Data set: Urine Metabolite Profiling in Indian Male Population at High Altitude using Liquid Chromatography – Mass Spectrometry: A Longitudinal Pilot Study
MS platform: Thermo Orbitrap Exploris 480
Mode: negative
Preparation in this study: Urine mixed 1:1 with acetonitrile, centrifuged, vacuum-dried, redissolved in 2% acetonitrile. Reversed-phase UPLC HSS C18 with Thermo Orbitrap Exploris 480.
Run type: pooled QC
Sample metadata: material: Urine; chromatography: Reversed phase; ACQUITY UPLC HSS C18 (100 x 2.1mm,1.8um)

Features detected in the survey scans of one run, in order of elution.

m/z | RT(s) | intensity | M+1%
281.1386 | 340 | 3.4e6 | -
521.1860 | 340 | 3.3e6 | -
614.1896 | 340 | 3.3e6 | -
439.1362 | 340 | 3.1e6 | -
389.1442 | 340 | 2.5e6 | -
590.1533 | 341 | 1.6e7 | 24
459.1259 | 341 | 7.5e6 | -
197.8073 | 341 | 6.1e6 | -
651.1586 | 341 | 5.3e6 | -
221.0449 | 341 | 4.1e6 | -
202.9938 | 341 | 3.8e6 | -
199.8044 | 341 | 3.8e6 | -
611.1635 | 341 | 3.6e6 | -
265.1186 | 341 | 3.4e6 | -
327.1552 | 341 | 2.8e6 | -
175.0971 | 341 | 2.8e6 | -
269.1387 | 341 | 2.7e6 | -
230.9961 | 342 | 7.1e6 | -
343.1387 | 342 | 7.0e6 | -
222.0798 | 342 | 5.0e6 | -
755.2956 | 342 | 4.3e6 | -
508.1382 | 342 | 4.2e6 | -
244.0277 | 342 | 3.7e6 | -
334.0957 | 342 | 3.6e6 | -
441.1752 | 342 | 2.6e6 | -
515.1226 | 343 | 1.5e7 | 26
202.9953 | 343 | 8.1e6 | -
457.1702 | 343 | 7.0e6 | -
255.0866 | 343 | 7.0e6 | -
242.9961 | 343 | 6.8e6 | -
328.1029 | 343 | 6.3e6 | -
575.1061 | 343 | 4.7e6 | -
325.1396 | 343 | 4.0e6 | -
781.3113 | 343 | 4.0e6 | -
331.1025 | 343 | 3.3e6 | -
391.0788 | 343 | 3.2e6 | -
205.1075 | 343 | 3.1e6 | -
459.0954 | 343 | 2.8e6 | -
108.0215 | 343 | 2.8e6 | -
548.1329 | 343 | 2.7e6 | -
661.1793 | 343 | 2.5e6 | -
605.2350 | 344 | 1.6e7 | 32
123.0449 | 344 | 1.2e7 | -
706.2809 | 344 | 1.0e7 | -
605.1894 | 344 | 8.4e6 | 31
218.0452 | 344 | 7.0e6 | -
704.3012 | 344 | 6.0e6 | 31
249.0067 | 344 | 5.5e6 | -
220.0608 | 344 | 5.2e6 | -
336.1476 | 344 | 5.2e6 | -
367.0659 | 344 | 4.9e6 | -
181.0501 | 344 | 4.4e6 | -
337.0919 | 344 | 4.1e6 | -
491.2119 | 344 | 4.0e6 | -
807.3272 | 344 | 3.5e6 | -
153.0553 | 344 | 2.6e6 | -
367.1021 | 345 | 1.1e7 | 17
399.1647 | 345 | 1.0e7 | -
603.1737 | 345 | 8.2e6 | -
286.0018 | 345 | 8.0e6 | -
204.0009 | 345 | 7.8e6 | -
512.2121 | 345 | 6.2e6 | -
571.1109 | 345 | 3.8e6 | -
672.2028 | 345 | 3.0e6 | -
288.0903 | 345 | 2.9e6 | -
290.1059 | 345 | 2.6e6 | -
212.0921 | 345 | 2.6e6 | -
389.1805 | 345 | 2.5e6 | -
369.0815 | 346 | 1.8e7 | 20
548.2155 | 346 | 1.5e7 | 35
415.1232 | 346 | 1.2e7 | -
193.0348 | 346 | 1.2e7 | -
621.1478 | 346 | 1.1e7 | 37
278.1059 | 346 | 1.1e7 | 14
573.0904 | 346 | 6.8e6 | 20
230.1027 | 346 | 6.1e6 | -
246.0975 | 346 | 5.6e6 | -
752.2241 | 346 | 4.2e6 | -
311.0764 | 346 | 3.9e6 | -
353.0867 | 346 | 3.7e6 | -
619.1321 | 346 | 3.4e6 | -
338.0872 | 346 | 3.4e6 | -
305.0692 | 346 | 2.9e6 | -
773.2490 | 346 | 2.8e6 | -
301.1396 | 346 | 2.6e6 | -
603.1371 | 346 | 2.5e6 | -
107.0501 | 347 | 1.9e7 | -
275.0223 | 347 | 1.6e7 | 11
206.0452 | 347 | 1.3e7 | 10
304.0852 | 347 | 7.4e6 | -
603.1009 | 347 | 7.1e6 | -
572.1427 | 347 | 6.8e6 | 20
526.1010 | 347 | 6.8e6 | -
164.0712 | 347 | 6.2e6 | -
322.0923 | 347 | 6.0e6 | -
325.0919 | 347 | 5.6e6 | -
331.1389 | 347 | 5.0e6 | -
729.2228 | 347 | 4.0e6 | -
256.9753 | 347 | 3.7e6 | -
206.0004 | 347 | 3.5e6 | -
273.0972 | 347 | 3.2e6 | -
228.0870 | 347 | 2.8e6 | -
565.1216 | 347 | 2.8e6 | -
147.0322 | 347 | 2.6e6 | -
563.1424 | 348 | 1.2e7 | 22
603.2756 | 348 | 1.1e7 | -
213.0762 | 348 | 1.0e7 | 17
447.1428 | 348 | 6.8e6 | -
605.1532 | 348 | 5.6e6 | 44
262.0747 | 348 | 5.3e6 | -
731.2749 | 348 | 5.2e6 | 36
719.2751 | 348 | 5.0e6 | -
369.0274 | 348 | 4.3e6 | -
305.1056 | 348 | 3.7e6 | -
169.0865 | 348 | 3.3e6 | -
181.0865 | 348 | 3.0e6 | -
393.1390 | 348 | 3.0e6 | -
536.1245 | 348 | 2.9e6 | -
775.3007 | 348 | 2.6e6 | -
299.0764 | 349 | 8.1e6 | -
615.2753 | 349 | 5.9e6 | -
246.9910 | 349 | 4.2e6 | -
203.0092 | 349 | 4.1e6 | -
415.1596 | 349 | 3.6e6 | -
316.1392 | 349 | 3.3e6 | -
456.1431 | 349 | 2.8e6 | -
763.3011 | 349 | 2.7e6 | -
185.0814 | 349 | 2.5e6 | -
375.0743 | 350 | 1.4e7 | 16
369.1179 | 350 | 9.6e6 | -
385.1129 | 350 | 7.7e6 | -
405.2117 | 350 | 4.8e6 | -
584.1426 | 350 | 4.4e6 | 29
229.1074 | 350 | 3.7e6 | -
475.1442 | 350 | 3.2e6 | -
135.0085 | 350 | 2.9e6 | -
361.1492 | 351 | 2.0e7 | -
159.0658 | 351 | 1.3e7 | -
242.0121 | 351 | 6.7e6 | -
243.0325 | 351 | 6.6e6 | -
332.1164 | 351 | 6.2e6 | -
659.1633 | 351 | 3.9e6 | -
347.1336 | 352 | 2.0e7 | 18
327.1077 | 352 | 1.1e7 | -
383.0430 | 352 | 1.0e7 | 16
190.0504 | 352 | 8.2e6 | -
109.0294 | 352 | 4.7e6 | -
270.0070 | 352 | 4.3e6 | -
387.1649 | 352 | 4.1e6 | -
207.0656 | 352 | 4.0e6 | -
303.1077 | 352 | 3.9e6 | -
317.0328 | 352 | 3.0e6 | -
279.0978 | 353 | 9.0e6 | -
417.1754 | 353 | 8.8e6 | 24
419.1546 | 353 | 5.8e6 | 26
320.1164 | 353 | 5.8e6 | -
461.2015 | 353 | 5.4e6 | -
346.0954 | 353 | 3.9e6 | -
311.1603 | 353 | 3.7e6 | -
584.1065 | 353 | 3.3e6 | -
242.1027 | 353 | 2.7e6 | -
330.1008 | 353 | 2.6e6 | -
359.0972 | 353 | 2.5e6 | -
331.0484 | 353 | 2.5e6 | -
436.2187 | 354 | 1.3e7 | 20
285.1336 | 354 | 1.1e7 | 12
172.0974 | 354 | 9.4e6 | -
397.1126 | 354 | 8.5e6 | -
236.0921 | 354 | 8.2e6 | -
355.0660 | 354 | 7.7e6 | -
471.1858 | 354 | 7.3e6 | -
237.0892 | 354 | 6.6e6 | -
438.0850 | 354 | 5.9e6 | -
318.0643 | 354 | 5.1e6 | -
548.2345 | 354 | 4.8e6 | -
430.1891 | 354 | 4.8e6 | -
139.1125 | 354 | 4.7e6 | -
299.1127 | 354 | 4.5e6 | -
113.0606 | 354 | 4.3e6 | -
303.1441 | 354 | 4.3e6 | -
183.1021 | 354 | 4.3e6 | -
339.1073 | 354 | 3.9e6 | -
157.1229 | 354 | 3.4e6 | -
281.0230 | 354 | 3.1e6 | -
273.1335 | 354 | 2.8e6 | -
245.1022 | 354 | 2.7e6 | -
211.0606 | 354 | 2.7e6 | -
155.1074 | 354 | 2.7e6 | -
230.0121 | 355 | 1.2e7 | -
415.1234 | 355 | 6.2e6 | -
215.1282 | 355 | 5.9e6 | -
656.2001 | 355 | 5.3e6 | -
451.0997 | 355 | 4.7e6 | -
195.8103 | 355 | 4.5e6 | -
558.1633 | 355 | 3.6e6 | -
647.1994 | 355 | 3.4e6 | -
549.1628 | 355 | 3.2e6 | -
418.1526 | 355 | 3.1e6 | -
209.0812 | 355 | 2.9e6 | -
245.0481 | 356 | 9.0e6 | -
230.1026 | 356 | 8.3e6 | -
212.0921 | 356 | 7.3e6 | -
240.9805 | 356 | 7.2e6 | -
391.1598 | 356 | 4.6e6 | 24
146.0455 | 356 | 4.5e6 | -
444.2047 | 356 | 4.2e6 | -
335.1703 | 356 | 3.7e6 | -
609.1842 | 356 | 3.5e6 | -
303.0536 | 356 | 3.4e6 | -
292.9787 | 356 | 2.4e6 | -
245.1386 | 357 | 7.3e6 | -
306.1008 | 357 | 7.1e6 | -
295.1291 | 357 | 6.4e6 | -
614.1167 | 357 | 6.4e6 | -
189.0761 | 357 | 5.9e6 | -
614.2086 | 357 | 5.6e6 | -
195.1021 | 357 | 4.9e6 | -
321.1082 | 357 | 4.8e6 | -
279.0170 | 357 | 2.7e6 | -
275.0586 | 358 | 2.0e7 | -
157.0866 | 358 | 1.5e7 | 8
349.1493 | 358 | 1.4e7 | -
563.0960 | 358 | 1.2e7 | 24
159.0658 | 358 | 1.1e7 | 11
311.0763 | 358 | 1.0e7 | -
554.0956 | 358 | 1.0e7 | 29
369.0815 | 358 | 7.9e6 | -
372.1838 | 358 | 7.5e6 | -
393.1754 | 358 | 6.9e6 | -
429.0813 | 358 | 5.0e6 | -
754.2544 | 358 | 4.9e6 | -
701.1813 | 358 | 4.6e6 | -
386.0635 | 358 | 3.6e6 | -
649.2152 | 358 | 3.4e6 | -
576.1705 | 358 | 2.8e6 | -
383.0971 | 358 | 2.8e6 | -
687.1660 | 359 | 1.8e7 | 42
189.0763 | 359 | 1.3e7 | -
307.1390 | 359 | 8.3e6 | -
275.1128 | 359 | 8.2e6 | -
391.0329 | 359 | 7.8e6 | -
648.1549 | 359 | 6.4e6 | -
549.0805 | 359 | 5.7e6 | -
263.0951 | 359 | 5.3e6 | -
313.1761 | 359 | 3.0e6 | -
782.2848 | 359 | 2.5e6 | -
227.9965 | 360 | 2.0e7 | 7
213.0762 | 360 | 2.0e7 | 14
261.0430 | 360 | 1.2e7 | -
334.0924 | 360 | 1.0e7 | -
552.1707 | 360 | 6.1e6 | -
453.1390 | 360 | 5.0e6 | -
740.2393 | 360 | 4.2e6 | 39
696.2128 | 360 | 4.1e6 | -
224.0921 | 360 | 3.9e6 | -
710.1920 | 360 | 3.8e6 | -
386.1267 | 360 | 3.1e6 | -
277.1186 | 360 | 3.1e6 | -
780.2698 | 360 | 2.9e6 | -
766.2544 | 360 | 2.7e6 | -
131.0347 | 360 | 2.6e6 | -
202.0538 | 361 | 1.6e7 | -
682.2334 | 361 | 1.1e7 | 35
403.1960 | 361 | 9.6e6 | 23
327.0713 | 361 | 7.4e6 | -
123.0449 | 361 | 6.7e6 | -
696.2489 | 361 | 5.2e6 | 33
197.0813 | 361 | 4.3e6 | -
381.1307 | 361 | 4.1e6 | -
727.2437 | 361 | 3.9e6 | -
429.1390 | 361 | 2.9e6 | -
231.0325 | 361 | 2.9e6 | -
429.2117 | 361 | 2.9e6 | -
226.0172 | 361 | 2.6e6 | -
240.1234 | 361 | 2.5e6 | -
252.0870 | 362 | 1.5e7 | 8
540.2071 | 362 | 1.4e7 | -
208.0972 | 362 | 7.6e6 | -
531.1243 | 362 | 7.3e6 | -
230.9961 | 362 | 7.1e6 | -
229.0169 | 362 | 6.8e6 | -
298.0746 | 362 | 5.9e6 | -
329.0869 | 362 | 5.3e6 | -
487.2171 | 362 | 3.7e6 | -
301.9967 | 362 | 3.0e6 | -
327.1553 | 363 | 1.5e7 | -
172.0974 | 363 | 1.1e7 | -
355.1023 | 363 | 9.4e6 | 21
369.1179 | 363 | 8.8e6 | 21
459.1858 | 363 | 7.6e6 | 28
254.1026 | 363 | 5.6e6 | -
162.0226 | 363 | 4.9e6 | -
443.1546 | 363 | 4.9e6 | 25
435.1396 | 363 | 3.6e6 | -
431.1545 | 363 | 2.8e6 | -
183.0657 | 364 | 1.4e7 | -
378.1657 | 364 | 8.3e6 | -
203.1282 | 364 | 8.0e6 | -
333.1545 | 364 | 7.1e6 | -
457.1702 | 364 | 6.7e6 | 24
125.0606 | 364 | 6.3e6 | -
379.1597 | 364 | 6.0e6 | 20
373.1491 | 364 | 4.5e6 | -
254.9961 | 364 | 4.0e6 | -
367.0660 | 364 | 3.7e6 | -
169.0501 | 364 | 2.9e6 | -
383.0430 | 365 | 1.6e7 | -
333.1182 | 365 | 1.5e7 | 18
247.1179 | 365 | 1.1e7 | -
445.1702 | 365 | 6.3e6 | 26
319.1389 | 365 | 3.9e6 | -
244.1182 | 365 | 3.7e6 | -
478.1340 | 365 | 3.6e6 | -
286.1650 | 365 | 3.2e6 | -
205.1075 | 365 | 3.1e6 | -
427.1960 | 365 | 3.0e6 | -
175.0243 | 366 | 2.0e7 | -
339.0710 | 366 | 1.9e7 | 19
257.0117 | 366 | 1.0e7 | -
413.1078 | 366 | 7.0e6 | 26
255.0866 | 366 | 6.3e6 | -
275.1029 | 366 | 5.2e6 | -
355.0659 | 366 | 4.9e6 | -
355.1387 | 366 | 3.9e6 | -
413.1440 | 366 | 3.9e6 | -
338.0873 | 366 | 3.8e6 | -
487.1808 | 366 | 3.4e6 | -
211.0969 | 366 | 3.2e6 | -
473.2015 | 366 | 3.1e6 | -
367.1022 | 366 | 3.1e6 | -
379.1961 | 366 | 3.0e6 | -
179.0345 | 366 | 2.8e6 | -
419.1909 | 366 | 2.7e6 | -
712.2073 | 366 | 2.6e6 | -
402.1215 | 366 | 2.6e6 | -
167.0378 | 366 | 2.6e6 | -
241.1074 | 367 | 1.8e7 | 15
275.0223 | 367 | 1.1e7 | -
113.0242 | 367 | 1.1e7 | -
243.1342 | 367 | 9.8e6 | 11
399.1648 | 367 | 9.4e6 | -
206.0816 | 367 | 6.4e6 | -
381.1214 | 367 | 5.3e6 | -
643.2229 | 367 | 5.1e6 | -
261.1336 | 367 | 4.9e6 | -
641.2069 | 367 | 4.8e6 | -
376.1423 | 367 | 3.7e6 | -
197.1177 | 367 | 3.6e6 | -
475.2170 | 367 | 2.5e6 | -
629.2434 | 367 | 2.5e6 | -
347.1337 | 368 | 1.9e7 | 17
593.1066 | 368 | 1.1e7 | 37
634.1760 | 368 | 9.1e6 | 36
469.0796 | 368 | 6.8e6 | -
490.1705 | 368 | 4.4e6 | -
275.1492 | 368 | 4.3e6 | -
387.1285 | 368 | 4.2e6 | -
415.1233 | 368 | 3.9e6 | 24
423.1860 | 368 | 3.8e6 | -
377.1805 | 368 | 3.5e6 | -
449.2015 | 368 | 3.2e6 | -
305.1055 | 369 | 1.9e7 | 16
376.1024 | 369 | 1.7e7 | 24
429.1752 | 369 | 1.6e7 | 21
243.0325 | 369 | 1.5e7 | -
537.1962 | 369 | 7.9e6 | -
431.1909 | 369 | 5.4e6 | -
246.9910 | 369 | 5.3e6 | -
312.1444 | 369 | 4.8e6 | -
412.1058 | 369 | 4.0e6 | -
147.0448 | 369 | 3.8e6 | -
717.2596 | 369 | 3.5e6 | -
366.1581 | 369 | 3.0e6 | -
175.0243 | 370 | 1.9e7 | -
455.1545 | 370 | 1.4e7 | 20
295.1290 | 370 | 1.2e7 | -
341.1230 | 370 | 1.1e7 | 23
257.0481 | 370 | 1.1e7 | -
319.0484 | 370 | 8.2e6 | -
465.1963 | 370 | 7.0e6 | -
430.1891 | 370 | 5.3e6 | -
719.2748 | 370 | 5.0e6 | -
727.1971 | 370 | 3.9e6 | -
307.1389 | 370 | 3.8e6 | -
326.1600 | 370 | 3.3e6 | -
469.1701 | 370 | 3.0e6 | -
325.0919 | 370 | 2.9e6 | -
656.2003 | 370 | 2.7e6 | -
361.1856 | 370 | 2.5e6 | -
273.0430 | 371 | 2.0e7 | -
708.2126 | 371 | 1.2e7 | 36
447.1859 | 371 | 1.2e7 | 24
692.2176 | 371 | 6.2e6 | -
230.1027 | 371 | 6.0e6 | -
722.1921 | 371 | 5.8e6 | -
622.1217 | 371 | 5.5e6 | -
756.2702 | 371 | 5.4e6 | 38
780.2700 | 371 | 5.1e6 | -
563.0961 | 371 | 4.9e6 | -
293.0150 | 371 | 4.5e6 | -
